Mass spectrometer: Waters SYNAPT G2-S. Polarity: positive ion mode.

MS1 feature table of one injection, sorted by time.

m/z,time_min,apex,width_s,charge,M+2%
460.478,0.43,5.0e2,29,-,-
140.002,0.51,4.9e2,17,-,-
487.507,0.53,1.4e3,12,-,-
179.034,0.57,2.2e3,5,-,-
423.197,0.57,1.2e3,7,-,-
429.087,0.57,5.0e2,6,-,-
243.065,0.59,2.6e3,3,-,-
223.132,0.59,2.5e3,10,-,-
121.065,0.59,2.1e3,8,-,-
253.050,0.59,2.1e3,5,-,-
836.237,0.59,1.2e3,11,1,-
149.024,0.59,5.3e2,6,-,-
130.159,0.59,5.1e2,9,-,-
282.051,0.59,5.0e2,5,-,-
158.096,0.61,2.0e3,4,-,-
142.067,0.61,1.5e3,7,-,-
181.050,0.61,1.1e3,3,-,-
230.154,0.61,1.1e3,6,-,-
613.182,0.61,1.0e3,34,-,-
614.180,0.61,7.0e2,8,-,-
164.107,0.63,2.5e3,7,-,-
179.143,0.63,1.7e3,4,-,-
270.052,0.63,1.6e3,9,-,-
212.107,0.63,1.4e3,4,-,-
267.121,0.63,1.4e3,4,-,-
251.162,0.64,2.6e3,5,-,-
152.062,0.64,2.3e3,4,-,-
181.065,0.64,2.2e3,5,-,-
237.054,0.64,2.2e3,8,-,-
177.164,0.64,1.4e3,5,-,-
125.096,0.64,1.3e3,15,-,-
147.067,0.64,1.2e3,7,-,-
315.049,0.64,1.1e3,4,-,-
153.069,0.64,1.1e3,6,-,-
197.060,0.64,1.0e3,8,-,-
197.117,0.64,9.0e2,5,-,-
273.113,0.64,8.0e2,4,-,-
291.159,0.64,6.5e2,9,-,-
294.243,0.64,6.3e2,5,-,-
172.112,0.64,4.7e2,4,-,-
